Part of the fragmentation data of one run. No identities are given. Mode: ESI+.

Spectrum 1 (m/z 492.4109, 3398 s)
403.428; 12.0% / 421.452; 23.7% / 437.207; 4.7% / 439.478; 5.0% / 447.546; 13.9% / 448.383; 100.0% / 475.554; 16.7%

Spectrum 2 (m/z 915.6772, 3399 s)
469.479; 100.0% / 590.328; 9.0% / 623.618; 9.3% / 657.759; 11.9% / 751.701; 9.1% / 783.688; 11.4% / 784.667; 10.3% / 835.716; 12.5% / 859.530; 29.2% / 897.982; 40.4%

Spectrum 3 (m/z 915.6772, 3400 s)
469.473; 100.0% / 621.521; 8.2% / 626.517; 6.8% / 815.851; 6.2% / 817.618; 6.5% / 841.505; 7.5% / 859.593; 28.6% / 885.858; 8.0% / 897.187; 6.4% / 898.245; 10.0%

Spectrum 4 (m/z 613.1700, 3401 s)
311.298; 5.0% / 356.073; 6.2% / 358.079; 3.7% / 444.188; 8.4% / 445.186; 10.3% / 499.248; 19.3% / 500.248; 100.0% / 501.251; 88.5% / 556.313; 25.4% / 557.314; 37.1%

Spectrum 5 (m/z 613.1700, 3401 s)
499.332; 3.2% / 500.405; 10.6% / 501.335; 6.4% / 555.454; 13.2% / 556.399; 100.0% / 557.409; 57.8% / 595.660; 4.1% / 596.290; 8.1%

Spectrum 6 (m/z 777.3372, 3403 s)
312.347; 9.9% / 313.374; 7.0% / 391.455; 14.0% / 719.711; 7.4% / 721.628; 12.2% / 731.737; 7.0% / 732.736; 9.3% / 759.475; 83.0% / 760.365; 100.0% / 768.453; 9.3%

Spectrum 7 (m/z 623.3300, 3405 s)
147.118; 14.4% / 225.070; 27.8% / 229.102; 16.1% / 239.086; 19.2% / 240.089; 14.1% / 415.185; 29.7% / 416.188; 48.8% / 433.159; 65.3% / 434.162; 100.0% / 435.164; 34.4%

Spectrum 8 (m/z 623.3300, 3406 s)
225.092; 7.4% / 361.109; 15.5% / 415.263; 25.2% / 416.267; 38.8% / 417.224; 100.0% / 433.204; 15.2% / 434.224; 25.4% / 510.273; 8.0% / 566.367; 18.4% / 567.319; 16.2%

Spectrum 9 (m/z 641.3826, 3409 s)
194.954; 56.6% / 267.271; 39.3% / 283.252; 13.8% / 340.002; 25.7% / 359.249; 10.8% / 435.310; 13.2% / 585.462; 13.7% / 622.646; 17.4% / 623.771; 100.0% / 624.428; 99.4%

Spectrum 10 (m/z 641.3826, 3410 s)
195.050; 41.6% / 267.240; 52.1% / 283.253; 9.4% / 340.024; 20.1% / 347.130; 9.7% / 585.294; 20.3% / 605.641; 15.2% / 622.472; 16.3% / 623.655; 98.1% / 624.409; 100.0%

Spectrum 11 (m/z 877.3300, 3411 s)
350.272; 37.7% / 577.654; 36.9% / 578.593; 41.2% / 603.651; 37.3% / 658.500; 29.5% / 786.647; 31.8% / 820.690; 33.6% / 821.589; 83.9% / 859.660; 100.0% / 860.444; 31.8%

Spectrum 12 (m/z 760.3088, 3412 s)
184.075; 19.5% / 314.308; 87.4% / 508.025; 3.4% / 760.309; 100.0%

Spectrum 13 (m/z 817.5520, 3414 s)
116.969; 3.7% / 131.139; 3.0% / 163.113; 11.5% / 184.075; 11.7% / 195.038; 4.6% / 219.176; 100.0% / 220.180; 4.7% / 364.181; 3.1% / 737.483; 3.9% / 808.905; 3.2%

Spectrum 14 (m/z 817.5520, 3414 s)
219.163; 49.8% / 220.152; 13.2% / 526.353; 10.2% / 576.400; 16.6% / 632.363; 22.9% / 688.429; 100.0% / 743.870; 14.5% / 744.544; 50.2% / 799.929; 10.1% / 800.626; 20.9%

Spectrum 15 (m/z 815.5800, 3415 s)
116.969; 20.4% / 184.075; 53.4% / 185.079; 7.2% / 195.038; 99.5% / 219.176; 100.0% / 233.192; 26.6% / 545.240; 21.3% / 563.251; 20.9% / 597.372; 7.7% / 621.354; 9.7%

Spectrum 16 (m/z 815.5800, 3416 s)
195.012; 13.6% / 203.148; 7.3% / 219.174; 100.0% / 233.180; 31.8% / 362.224; 6.8% / 524.339; 10.6% / 621.536; 12.2% / 742.493; 19.7% / 798.034; 17.8% / 798.648; 20.4%

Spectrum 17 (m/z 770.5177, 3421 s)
334.219; 19.0% / 552.429; 100.0% / 553.369; 7.4% / 629.674; 7.0%

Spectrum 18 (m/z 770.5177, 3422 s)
219.166; 3.3% / 334.154; 17.6% / 473.498; 3.3% / 552.412; 100.0% / 553.383; 7.0% / 629.689; 7.9% / 714.458; 3.4%

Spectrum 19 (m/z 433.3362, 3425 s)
98.985; 5.4% / 149.025; 100.0% / 171.151; 3.5% / 245.001; 5.6% / 321.032; 4.7% / 377.096; 9.7%

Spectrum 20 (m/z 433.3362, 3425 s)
127.105; 45.0% / 141.117; 54.7% / 149.025; 45.4% / 274.299; 9.0% / 275.152; 100.0% / 289.163; 90.5% / 293.173; 22.2% / 307.211; 17.9% / 377.253; 30.5% / 415.446; 13.9%

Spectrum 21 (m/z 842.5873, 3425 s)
298.288; 93.7% / 487.454; 15.7% / 545.480; 20.0% / 766.703; 47.4% / 784.713; 100.0% / 785.747; 18.9% / 786.736; 29.3% / 787.498; 64.5% / 807.843; 15.1% / 825.115; 37.5%

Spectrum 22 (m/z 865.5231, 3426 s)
181.028; 41.2% / 283.112; 13.9% / 313.123; 64.1% / 369.187; 39.1% / 391.228; 41.2% / 487.133; 17.8% / 543.197; 100.0% / 579.387; 62.1% / 599.260; 60.7% / 655.322; 10.6%

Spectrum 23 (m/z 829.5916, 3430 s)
203.047; 6.8% / 219.131; 100.0% / 309.306; 3.2% / 773.541; 3.6% / 784.620; 3.1% / 794.719; 4.4% / 810.924; 5.0% / 811.658; 9.4% / 812.575; 6.0% / 829.589; 12.4%

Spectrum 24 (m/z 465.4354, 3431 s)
111.141; 3.5% / 297.279; 4.0% / 357.379; 5.5% / 375.397; 56.3% / 393.370; 100.0% / 411.363; 10.2% / 447.447; 4.8%

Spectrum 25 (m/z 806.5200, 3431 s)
152.008; 6.1% / 184.075; 6.6% / 219.176; 4.7% / 241.159; 4.1% / 370.178; 21.4% / 588.347; 15.4% / 806.516; 100.0%

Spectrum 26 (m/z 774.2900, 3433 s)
184.003; 4.9% / 267.307; 4.9% / 310.219; 100.0% / 390.298; 10.2% / 507.972; 3.2% / 756.616; 7.1%

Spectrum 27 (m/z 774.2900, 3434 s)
184.027; 7.5% / 267.265; 4.4% / 310.249; 100.0% / 385.275; 4.5% / 390.331; 13.1% / 756.445; 10.2%

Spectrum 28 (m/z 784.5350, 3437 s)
184.075; 100.0% / 191.145; 3.3% / 219.177; 19.5% / 220.180; 13.4% / 260.168; 6.4% / 261.170; 3.7% / 517.321; 3.4% / 616.314; 5.2% / 672.395; 3.1%

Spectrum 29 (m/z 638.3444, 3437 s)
217.000; 3.6% / 337.026; 3.8% / 393.091; 7.7% / 473.812; 3.0% / 526.187; 21.6% / 546.551; 3.4% / 581.249; 13.4% / 582.251; 100.0% / 616.317; 3.6%

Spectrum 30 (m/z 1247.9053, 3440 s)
735.499; 30.0% / 805.562; 99.6% / 806.266; 74.3% / 897.559; 35.1% / 969.851; 49.3% / 1029.705; 33.8% / 1187.574; 30.7% / 1191.842; 59.5% / 1192.948; 47.6% / 1203.907; 100.0%

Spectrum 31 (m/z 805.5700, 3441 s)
116.969; 14.7% / 152.009; 24.6% / 184.076; 10.1% / 195.038; 27.2% / 219.177; 32.4% / 220.181; 26.7% / 221.184; 14.2% / 241.158; 18.6% / 370.178; 100.0% / 588.347; 69.1%

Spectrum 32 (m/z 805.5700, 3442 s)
219.168; 14.5% / 220.162; 23.6% / 221.149; 12.2% / 222.209; 4.4% / 241.126; 8.4% / 370.200; 52.0% / 588.375; 100.0% / 588.988; 4.1% / 787.639; 5.4% / 788.663; 11.1%

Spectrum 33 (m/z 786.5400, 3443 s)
184.009; 100.0% / 311.264; 9.6% / 350.186; 13.6% / 568.409; 13.4% / 645.649; 21.9% / 730.559; 8.8% / 731.407; 5.0% / 751.668; 8.7% / 768.588; 17.9% / 769.481; 9.8%

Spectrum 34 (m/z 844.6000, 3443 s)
219.176; 100.0% / 223.135; 16.7% / 352.154; 18.2% / 408.217; 27.2% / 458.197; 16.9% / 514.260; 23.2% / 570.321; 22.1% / 620.301; 13.9% / 676.365; 21.4% / 732.429; 25.9%

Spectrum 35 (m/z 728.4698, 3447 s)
339.339; 16.6% / 390.247; 71.0% / 433.240; 18.1% / 455.425; 19.4% / 651.729; 23.1% / 672.540; 32.8% / 693.515; 71.3% / 709.932; 16.6% / 710.802; 100.0% / 711.682; 82.6%

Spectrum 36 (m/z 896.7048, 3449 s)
460.237; 36.7% / 639.039; 13.4% / 646.481; 15.7% / 678.532; 100.0% / 738.064; 15.9% / 804.705; 16.9% / 840.706; 31.4% / 860.695; 13.2% / 879.439; 19.5% / 880.219; 11.1%

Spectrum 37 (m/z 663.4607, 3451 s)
383.144; 8.8% / 439.207; 43.6% / 495.271; 100.0% / 551.334; 17.8%

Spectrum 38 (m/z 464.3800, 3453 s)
183.151; 9.0% / 282.319; 30.7% / 364.398; 14.0% / 392.475; 5.7% / 408.432; 22.3% / 419.457; 9.5% / 428.511; 5.1% / 436.455; 15.7% / 446.480; 100.0% / 447.312; 40.6%

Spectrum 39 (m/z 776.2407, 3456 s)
281.122; 23.6% / 297.052; 12.2% / 355.049; 20.3% / 371.107; 38.1% / 429.128; 26.3% / 445.126; 35.4% / 503.210; 72.3% / 519.303; 12.5% / 741.088; 100.0% / 758.398; 20.2%

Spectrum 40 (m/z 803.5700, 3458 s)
219.177; 100.0% / 220.180; 94.6% / 221.184; 15.8% / 302.687; 5.4% / 334.933; 4.7% / 396.204; 5.0% / 432.462; 4.2% / 470.925; 4.6% / 672.389; 4.9% / 801.551; 11.9%

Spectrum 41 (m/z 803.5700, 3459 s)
203.167; 7.0% / 204.159; 4.6% / 219.162; 100.0% / 220.172; 86.9% / 221.162; 23.6% / 562.458; 3.2% / 729.528; 5.6% / 730.540; 14.6% / 785.017; 4.0% / 786.448; 51.7%

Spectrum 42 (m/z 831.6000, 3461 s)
219.134; 100.0% / 220.105; 85.6% / 221.120; 14.7% / 394.148; 26.0% / 395.279; 10.1% / 612.371; 35.0% / 613.450; 52.0% / 771.677; 18.5% / 812.778; 9.2% / 813.752; 19.4%

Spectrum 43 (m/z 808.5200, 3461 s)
152.008; 100.0% / 219.177; 55.2% / 220.180; 31.9% / 241.159; 43.8% / 242.162; 23.7% / 370.178; 92.8% / 371.181; 76.1% / 589.350; 42.5% / 590.354; 17.1% / 808.523; 94.4%

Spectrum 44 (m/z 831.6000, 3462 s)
219.153; 100.0% / 220.219; 76.7% / 221.130; 16.7% / 394.241; 35.4% / 395.180; 14.7% / 606.476; 12.2% / 612.512; 42.2% / 613.475; 77.5% / 771.597; 21.5% / 813.998; 12.1%

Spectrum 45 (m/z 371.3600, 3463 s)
129.074; 12.6% / 146.984; 15.9% / 194.991; 24.1% / 241.195; 16.1% / 259.183; 46.3% / 294.958; 10.7% / 299.264; 26.6% / 329.016; 100.0% / 353.280; 57.2% / 355.087; 90.5%

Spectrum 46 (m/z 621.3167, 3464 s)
215.145; 17.4% / 223.054; 20.5% / 271.208; 31.9% / 279.117; 33.6% / 335.180; 23.9% / 433.159; 27.9% / 453.128; 23.5% / 509.190; 61.6% / 565.253; 8.5% / 621.310; 100.0%

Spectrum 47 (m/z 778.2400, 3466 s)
281.039; 14.7% / 371.395; 17.5% / 373.254; 17.2% / 447.289; 21.7% / 503.320; 16.4% / 504.233; 16.9% / 505.185; 52.9% / 742.550; 33.2% / 743.352; 100.0% / 761.296; 25.1%

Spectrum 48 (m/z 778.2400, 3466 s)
281.128; 22.1% / 371.236; 23.1% / 431.195; 23.1% / 445.303; 19.0% / 504.235; 26.0% / 505.141; 54.1% / 521.258; 19.9% / 637.684; 19.0% / 743.217; 100.0% / 760.728; 18.8%

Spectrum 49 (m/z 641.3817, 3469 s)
195.036; 100.0% / 225.254; 15.4% / 267.265; 23.5% / 283.299; 8.2% / 339.942; 12.0% / 585.473; 7.6% / 605.537; 7.0% / 622.824; 11.3% / 623.532; 49.0% / 624.465; 67.0%

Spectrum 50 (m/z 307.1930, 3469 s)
71.065; 8.0% / 85.117; 19.2% / 99.124; 8.4% / 141.092; 16.5% / 143.112; 6.6% / 148.979; 100.0% / 167.022; 27.9% / 277.079; 8.2% / 289.168; 25.4%

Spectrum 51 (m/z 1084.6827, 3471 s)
311.351; 14.0% / 606.476; 17.8% / 767.908; 18.0% / 799.888; 20.4% / 1011.604; 32.5% / 1028.721; 18.4% / 1042.030; 12.7% / 1055.384; 20.7% / 1066.551; 53.1% / 1067.742; 100.0%

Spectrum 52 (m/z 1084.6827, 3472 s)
344.207; 26.9% / 433.498; 29.3% / 541.792; 24.6% / 972.924; 47.9% / 1011.625; 85.3% / 1024.914; 27.8% / 1028.657; 100.0% / 1039.155; 30.0% / 1067.057; 56.8% / 1067.818; 48.8%

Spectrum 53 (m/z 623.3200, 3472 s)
147.118; 5.0% / 225.070; 2.9% / 245.000; 3.2% / 377.097; 2.6% / 378.098; 3.0% / 416.187; 4.6% / 433.159; 17.8% / 434.162; 32.9% / 435.165; 11.4% / 623.320; 100.0%

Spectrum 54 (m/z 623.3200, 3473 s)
361.114; 15.1% / 416.300; 5.1% / 417.208; 100.0% / 433.203; 4.7% / 434.215; 7.2% / 510.301; 4.8% / 511.305; 6.2% / 566.340; 9.6% / 567.322; 18.8% / 606.372; 4.6%

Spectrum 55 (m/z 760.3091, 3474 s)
184.075; 28.8% / 314.308; 87.7% / 508.025; 3.4% / 760.309; 100.0%

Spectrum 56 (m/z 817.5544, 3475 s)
203.114; 4.0% / 217.110; 3.4% / 219.167; 61.0% / 526.275; 12.1% / 576.262; 35.0% / 632.316; 23.3% / 688.336; 29.3% / 744.423; 100.0% / 782.550; 5.2%

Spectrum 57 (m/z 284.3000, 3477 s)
114.129; 3.8% / 151.200; 4.4% / 213.258; 4.4% / 214.124; 4.2% / 222.919; 5.5% / 247.292; 5.9% / 248.308; 32.7% / 249.298; 59.4% / 266.324; 78.3% / 267.269; 100.0%

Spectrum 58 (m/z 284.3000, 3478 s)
157.089; 5.2% / 158.141; 7.9% / 170.152; 5.3% / 214.191; 7.8% / 227.249; 5.3% / 247.286; 5.9% / 248.223; 55.6% / 249.206; 66.0% / 266.208; 91.6% / 267.197; 100.0%

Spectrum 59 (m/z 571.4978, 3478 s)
95.086; 4.2% / 138.093; 5.7% / 155.119; 5.3% / 272.957; 7.4% / 290.967; 3.7% / 403.108; 21.0% / 458.178; 6.2% / 459.172; 100.0% / 515.235; 14.4% / 554.503; 3.1%

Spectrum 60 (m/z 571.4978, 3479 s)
290.325; 9.1% / 459.239; 11.3% / 514.144; 6.3% / 515.282; 100.0% / 553.552; 13.2% / 554.484; 8.1% / 562.963; 3.3% / 571.496; 8.8%

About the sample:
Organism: Mus musculus
Instrument: LTQ Orbitrap Velos
Preparation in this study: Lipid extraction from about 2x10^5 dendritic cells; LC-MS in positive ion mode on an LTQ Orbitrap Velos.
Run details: material: dendritic cells; method: lipidomics, positive mode, LTQ Orbitrap Velos; time: 0 h; treatment: untreated
Title: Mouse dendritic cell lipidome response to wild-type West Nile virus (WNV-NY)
